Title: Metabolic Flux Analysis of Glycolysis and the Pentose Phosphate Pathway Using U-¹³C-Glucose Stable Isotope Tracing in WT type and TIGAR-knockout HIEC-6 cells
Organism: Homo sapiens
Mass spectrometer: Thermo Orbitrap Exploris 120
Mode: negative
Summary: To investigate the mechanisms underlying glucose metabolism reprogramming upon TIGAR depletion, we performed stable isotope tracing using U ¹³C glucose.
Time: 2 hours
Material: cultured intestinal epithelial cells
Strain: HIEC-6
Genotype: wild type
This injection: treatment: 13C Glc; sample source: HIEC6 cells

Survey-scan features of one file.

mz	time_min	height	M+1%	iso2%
158.9394	0.05	1.5e6	-	-
168.9894	0.05	6.6e5	-	-
142.9249	0.06	3.8e5	-	-
141.0169	0.06	1.1e6	-	-
168.9893	0.06	7.0e5	-	-
146.9660	0.06	6.0e5	-	-
167.8349	0.07	1.9e5	-	-
141.0169	0.08	1.2e6	-	-
92.9280	0.08	2.6e5	-	-
146.9660	0.09	5.9e5	-	-
194.9058	0.09	1.7e6	-	-
118.9269	0.10	3.1e5	-	-
163.8403	0.11	6.8e5	-	-
146.9660	0.11	5.7e5	-	-
92.9280	0.11	2.7e5	-	-
73.0295	0.14	3.2e5	-	-
146.9660	0.14	5.7e5	-	-
118.9265	0.14	2.6e5	-	-
92.9280	0.14	2.5e5	-	-
144.8664	0.14	2.2e5	-	-
114.9341	0.15	5.5e5	-	-
168.9894	0.15	7.7e5	-	-
118.9269	0.15	3.4e5	-	-
146.9660	0.16	5.9e5	-	-
142.9249	0.16	3.6e5	-	-
141.0169	0.17	1.2e6	-	-
117.9287	0.17	1.1e6	-	-
190.8592	0.19	2.3e5	-	-
167.8349	0.20	1.9e5	-	-
194.9058	0.20	1.7e6	-	-
146.9660	0.20	5.9e5	-	-
159.9392	0.20	5.3e5	-	-
119.9470	0.20	4.8e5	-	-
161.9136	0.20	2.2e5	-	-
135.8950	0.21	3.9e5	-	-
142.9249	0.22	3.7e5	-	-
118.9269	0.22	2.8e5	-	-
92.9280	0.23	2.7e5	-	-
159.9392	0.24	5.2e5	-	-
117.9287	0.25	1.2e6	-	-
142.9249	0.25	3.4e5	-	-
146.9660	0.27	6.2e5	-	-
194.9058	0.27	1.6e6	-	-
92.9280	0.27	2.7e5	-	-
161.9136	0.27	2.2e5	-	-
159.9392	0.28	5.3e5	-	-
117.9287	0.29	1.1e6	-	-
142.9249	0.31	3.5e5	-	-
146.9660	0.31	6.0e5	-	-
92.9280	0.31	2.5e5	-	-
154.9473	0.31	1.9e5	-	-
168.9893	0.32	6.4e5	-	-
142.9249	0.34	4.4e5	-	-
141.0169	0.34	1.4e6	-	-
135.8948	0.34	6.4e5	-	-
433.1404	0.35	5.2e5	31	-
203.0866	0.35	5.0e5	-	-
165.0409	0.35	4.5e5	-	-
343.1703	0.35	3.6e5	24	-
567.2857	0.35	2.8e5	44	-
585.2081	0.35	2.3e5	-	-
848.5343	0.35	2.2e5	50	-
555.2856	0.35	1.9e5	39	-
457.2263	0.35	1.7e6	29	10
388.1554	0.35	8.0e5	24	-
489.2776	0.35	5.1e5	41	-
860.5346	0.35	4.6e5	59	18
132.9002	0.35	4.4e5	-	-
211.9292	0.35	1.9e5	-	-
865.5024	0.36	6.0e5	52	-
91.0221	0.36	5.0e5	-	-
410.2216	0.36	4.9e5	20	31
114.9493	0.36	4.4e5	-	-
144.8664	0.36	4.3e5	-	-
434.2660	0.36	4.1e5	-	-
190.8593	0.36	3.6e5	-	-
301.1661	0.36	3.5e5	-	-
191.9838	0.36	2.7e5	-	-
819.5183	0.36	2.6e5	62	-
205.1598	0.36	2.3e5	-	-
233.1547	0.36	1.9e5	-	-
413.1967	0.36	1.9e5	-	-
163.8403	0.36	1.3e6	-	-
165.8373	0.36	1.2e6	-	-
455.1912	0.36	1.1e6	19	-
483.2225	0.36	4.8e5	24	-
427.2003	0.36	2.5e5	-	-
404.1503	0.36	2.5e5	-	-
454.1948	0.36	2.2e5	-	-
331.2643	0.36	2.2e5	-	-
194.9058	0.37	1.8e6	-	-
117.9287	0.37	1.8e6	-	-
658.5167	0.37	5.5e5	46	-
309.2800	0.37	5.4e5	-	-
167.8344	0.37	3.8e5	-	-
250.1449	0.37	3.4e5	-	-
337.3113	0.37	3.1e5	-	-
146.8634	0.37	3.0e5	-	-
161.9136	0.37	2.8e5	-	-
373.0452	0.37	2.6e5	-	-
447.2703	0.37	2.4e5	-	-
460.2239	0.37	2.4e5	-	-
641.5728	0.37	2.3e5	-	-
192.8563	0.37	2.2e5	-	-
239.0597	0.37	1.2e6	-	-
224.0280	0.37	9.3e5	-	-
114.9341	0.37	8.1e5	-	-
211.1340	0.37	5.4e5	20	-
383.1895	0.37	3.4e5	-	-
297.2799	0.37	3.2e5	-	-
459.2261	0.37	2.8e5	-	-
697.4686	0.37	2.5e5	54	-
307.2644	0.37	2.4e5	-	-
305.2486	0.38	1.5e6	-	-
328.2364	0.38	9.2e5	17	-
293.1799	0.38	8.6e5	-	-
630.4852	0.38	8.3e5	34	-
363.2516	0.38	8.0e5	-	-
613.5411	0.38	4.5e5	45	-
118.9269	0.38	4.4e5	-	-
297.0471	0.38	4.2e5	-	-
585.5100	0.38	4.1e5	-	-
669.4371	0.38	3.5e5	-	-
395.2438	0.38	2.8e5	-	-
120.0316	0.38	2.2e5	-	-
381.2411	0.38	2.2e5	-	-
656.5009	0.38	2.1e5	-	-
407.1873	0.38	2.1e5	-	-
328.1836	0.38	1.9e5	-	-
465.2889	0.38	1.9e5	-	-
203.0866	0.38	2.0e6	-	-
866.5915	0.38	8.6e5	60	-
868.6070	0.38	5.2e5	-	-
353.2003	0.38	3.4e5	-	-
137.8919	0.38	3.3e5	-	-
295.2643	0.38	2.1e5	-	-
385.2360	0.38	1.8e5	-	-
155.0270	0.38	9.0e5	-	-
840.5758	0.38	7.8e5	-	-
561.4863	0.38	5.6e5	43	-
838.5603	0.38	3.7e5	-	-
892.6068	0.38	3.3e5	-	-
814.5603	0.38	2.7e5	-	-
890.5908	0.38	2.2e5	-	-
844.6073	0.39	1.2e6	-	-
533.4551	0.39	8.0e5	41	-
341.2697	0.39	7.2e5	-	-
842.5919	0.39	6.6e5	44	-
865.5788	0.39	4.0e5	-	-
269.2799	0.39	4.0e5	-	-
422.3275	0.39	3.1e5	-	-
794.5338	0.39	3.0e5	-	-
267.2643	0.39	3.0e5	-	-
166.0510	0.39	2.8e5	-	-
306.2520	0.39	2.8e5	-	-
335.2205	0.39	2.7e5	-	-
157.0240	0.39	2.6e5	-	-
393.1716	0.39	2.6e5	-	-
299.3090	0.39	2.5e5	-	-
846.6198	0.39	2.4e5	-	-
396.1462	0.39	2.4e5	-	-
240.0592	0.39	2.3e5	-	-
267.2733	0.39	2.2e5	-	-
340.2103	0.39	2.1e5	-	-
289.0871	0.39	2.0e5	-	-
410.1617	0.39	1.9e5	-	-
299.2017	0.39	1.7e6	25	-
816.5762	0.39	1.6e6	63	-
249.1496	0.39	1.1e6	20	-
770.5342	0.39	1.1e6	46	-
426.9680	0.39	7.5e5	-	-
309.1745	0.39	6.2e5	-	-
277.2173	0.39	6.2e5	21	-
327.1802	0.39	5.7e5	-	-
355.1581	0.39	4.8e5	-	-
158.0612	0.39	4.8e5	-	-
768.5181	0.39	4.7e5	35	-
419.2391	0.39	4.5e5	-	-
431.1945	0.39	4.0e5	-	-
90.0098	0.39	3.7e5	-	-
450.3590	0.39	3.0e5	33	-
869.6092	0.39	2.6e5	-	-
433.1900	0.39	2.4e5	-	-
586.5134	0.39	2.4e5	-	-
559.4707	0.39	2.4e5	-	-
323.2205	0.39	2.3e5	-	-
796.5487	0.39	2.3e5	53	-
802.5600	0.39	2.3e5	-	-
411.2389	0.39	2.2e5	-	-
200.0120	0.39	2.1e5	-	-
312.2544	0.39	1.9e5	-	-
790.5604	0.40	1.6e6	57	20
267.2329	0.40	1.5e6	26	-
184.9843	0.40	9.4e5	-	-
201.0710	0.40	8.2e5	19	-
193.0870	0.40	7.6e5	-	-
91.0302	0.40	6.0e5	-	-
841.5792	0.40	5.5e5	-	-
804.5758	0.40	5.4e5	40	-
697.3914	0.40	3.7e5	-	-
370.2785	0.40	3.3e5	-	-
271.2866	0.40	3.0e5	-	-
397.2265	0.40	2.9e5	-	-
313.1917	0.40	2.8e5	-	-
762.5078	0.40	2.2e5	-	-
372.2754	0.40	2.1e5	-	-
815.5635	0.40	1.9e5	-	-
171.1388	0.40	1.2e6	-	-
845.6104	0.40	6.1e5	-	-
748.5283	0.40	5.4e5	48	-
251.2016	0.40	4.8e5	-	-
353.2098	0.40	4.4e5	-	-
864.5763	0.40	4.1e5	-	-
152.0354	0.40	3.7e5	-	-
764.5448	0.40	2.4e5	-	-
381.1343	0.40	2.2e5	-	-
720.4974	0.40	2.1e5	-	-
210.1581	0.40	2.1e5	-	-
321.2200	0.40	1.9e5	-	-
165.0409	0.41	9.3e5	-	-
239.2017	0.41	7.2e5	17	-
722.5341	0.41	5.9e5	54	-
149.0608	0.41	5.4e5	-	-
788.5445	0.41	5.1e5	36	-
149.0096	0.41	4.6e5	-	-
249.1862	0.41	3.9e5	-	-
746.5130	0.41	3.5e5	64	-
830.5915	0.41	3.0e5	-	-
79.0302	0.41	2.9e5	-	-
720.5185	0.41	2.8e5	-	-
461.2942	0.41	2.7e5	-	-
309.1531	0.41	2.4e5	-	-
323.1686	0.41	2.2e5	-	-
117.9287	0.41	1.4e6	-	-
357.1496	0.41	7.8e5	31	-
299.0265	0.41	6.0e5	-	-
432.1924	0.41	5.1e5	-	-
237.1860	0.41	4.7e5	-	-
748.5496	0.41	2.9e5	-	-
354.2472	0.41	2.9e5	-	-
766.5387	0.41	2.8e5	53	-
762.5288	0.41	2.6e5	-	-
317.2123	0.41	2.3e5	-	-
505.4237	0.41	2.0e5	-	-
309.2048	0.42	9.2e5	21	-
283.1105	0.42	5.5e5	-	-
690.4504	0.42	4.5e5	56	-
342.2472	0.42	4.0e5	-	-
764.5232	0.42	3.2e5	34	-
283.1374	0.42	2.4e5	-	-
238.0720	0.42	1.9e5	-	-
195.1390	0.42	1.6e6	12	-
666.4505	0.42	1.6e6	40	-
299.2592	0.42	1.1e6	25	-
225.1860	0.42	1.1e6	23	-
664.4349	0.42	3.6e5	48	-
722.5129	0.42	3.2e5	49	-
319.2279	0.42	2.5e5	-	-
445.1868	0.42	2.5e5	-	-
298.1296	0.42	2.4e5	-	-
169.0870	0.42	2.3e5	-	-
125.0972	0.42	1.9e5	-	-
349.1445	0.42	1.9e5	-	-
135.0452	0.43	1.7e6	12	-
295.2281	0.43	5.0e5	-	-
149.0608	0.43	4.1e5	-	-
121.0294	0.43	3.4e5	-	-
150.0019	0.43	3.1e5	-	-
293.2123	0.43	2.3e5	-	-
708.4459	0.43	1.9e5	-	-
239.1289	0.43	1.3e6	14	-
211.1704	0.43	5.7e5	17	-
144.0455	0.43	5.0e5	-	-
248.9733	0.43	4.7e5	-	-
151.0401	0.43	4.1e5	-	-
197.0204	0.43	4.0e5	-	-
281.1734	0.43	2.9e5	-	-
328.2314	0.43	2.6e5	-	-
136.0166	0.43	2.3e5	-	-
255.1967	0.43	2.2e5	-	-
106.0411	0.43	1.8e5	-	-
269.2122	0.43	2.0e6	18	-
117.9287	0.43	1.4e6	-	-
142.9249	0.43	5.1e5	-	-
207.1390	0.43	4.3e5	-	-
73.0295	0.43	3.7e5	-	-
273.1708	0.43	2.8e5	-	-
277.1809	0.43	2.8e5	-	-
185.1547	0.44	1.9e6	17	-
138.0197	0.44	1.6e6	-	-
223.1704	0.44	3.6e5	-	-
235.1703	0.44	3.4e5	-	-
168.0302	0.44	1.9e5	-	-
121.0295	0.44	1.9e6	9	-
168.9894	0.44	8.8e5	-	-
271.2279	0.45	1.4e6	19	-
225.0720	0.45	1.1e6	-	-
159.9392	0.45	7.9e5	-	-
311.2228	0.45	3.0e5	18	-
94.0047	0.45	2.3e5	-	-
151.0765	0.45	2.1e5	-	-
369.0564	0.46	4.1e5	18	-
241.1809	0.46	2.6e5	18	-
233.1547	0.46	1.9e5	-	-
197.1547	0.46	6.3e5	15	-
277.1446	0.46	4.9e5	20	-
230.9969	0.47	5.2e5	10	-
84.9906	0.47	4.2e5	-	-
761.5818	0.47	3.9e5	48	13
353.0489	0.47	5.9e5	29	-
759.5658	0.47	4.1e5	52	-
630.3413	0.47	3.7e5	47	-
733.5503	0.47	2.6e5	47	-
183.0047	0.48	1.8e6	8	-
251.1653	0.48	7.7e5	15	-
159.9392	0.48	7.1e5	-	-
241.0731	0.48	5.2e5	13	-
201.0227	0.48	4.4e5	-	-
182.0095	0.48	2.7e5	-	-
273.1272	0.48	1.1e6	-	-
236.0962	0.48	2.5e5	-	-
295.1340	0.48	3.2e5	20	-
227.1653	0.48	3.1e5	19	-
313.2385	0.48	2.5e5	25	-
162.9824	0.49	7.7e5	-	-
93.0094	0.49	6.4e5	-	-
393.1011	0.49	2.2e5	-	-
315.2541	0.49	1.9e5	-	-
293.1758	0.49	1.9e6	19	-
236.1054	0.49	9.1e5	15	-
554.2893	0.49	5.2e5	30	-
221.1547	0.49	5.0e5	15	-
183.1390	0.49	3.9e5	-	-
211.0563	0.49	2.9e5	-	-
309.1704	0.49	2.4e5	18	-
273.6289	0.50	2.8e5	-	-
225.0076	0.50	4.5e5	-	-
553.2767	0.50	4.1e5	-	-
283.1915	0.50	2.0e5	-	-
194.9058	0.51	1.4e6	-	-
117.9287	0.51	1.3e6	-	-
159.9391	0.51	7.7e5	-	-
163.8403	0.51	5.3e5	-	-
98.9491	0.51	4.0e5	-	-
99.0087	0.51	2.9e5	-	-
169.1234	0.51	2.1e5	-	-
414.2133	0.51	1.1e6	22	-
239.1264	0.51	8.3e5	12	-
472.2188	0.51	2.2e5	-	-
552.2733	0.52	1.2e6	-	-
213.1496	0.52	5.6e5	16	-
160.9355	0.52	1.8e6	-	-
172.0404	0.52	3.1e5	-	-
530.2787	0.52	2.0e5	-	-
529.2766	0.53	1.1e6	-	-
270.2075	0.53	7.3e5	21	-
885.5500	0.53	6.8e5	52	18
269.1395	0.53	6.2e5	16	-
883.5341	0.53	4.6e5	58	-
304.9791	0.53	2.6e5	-	-
556.3172	0.53	1.9e5	-	-
526.2576	0.54	7.7e5	26	-
289.1657	0.54	6.2e5	17	-
506.2889	0.54	4.0e5	-	-
225.1496	0.54	3.9e5	18	-
114.9493	0.54	3.9e5	-	-
273.1343	0.54	3.5e5	-	-
629.3656	0.54	2.9e5	-	-
565.3623	0.54	2.9e5	29	-
85.0043	0.54	2.8e5	-	-
285.2071	0.54	2.6e5	26	-
509.3443	0.54	2.2e5	-	-
538.3514	0.54	1.9e5	39	-
259.1115	0.54	1.9e5	-	-
640.2926	0.54	1.9e5	47	-
201.1496	0.54	2.8e5	-	-
226.0180	0.54	2.1e5	-	-
297.1344	0.55	1.1e6	16	-
558.3336	0.55	3.2e5	-	-
583.3600	0.55	2.7e5	39	38
509.2883	0.55	2.6e5	39	-
300.0877	0.55	1.9e5	-	-
626.3463	0.55	9.6e5	38	-
628.3624	0.55	8.7e5	-	-
555.2728	0.55	7.7e5	36	-
508.3409	0.55	7.2e5	-	-
568.3622	0.55	7.0e5	31	-
201.1132	0.55	6.3e5	-	-
506.3253	0.55	6.2e5	29	-
114.9341	0.55	6.0e5	-	-
604.3625	0.55	6.0e5	29	-
125.0972	0.55	4.4e5	-	-
353.0698	0.55	4.1e5	-	-
215.1653	0.55	4.0e5	-	-
612.2611	0.55	2.8e5	29	-
664.3810	0.55	2.5e5	-	-
155.1078	0.55	2.1e5	-	-
478.2574	0.55	2.0e5	36	-
557.3204	0.55	1.9e5	-	-
662.3652	0.55	1.9e5	34	-
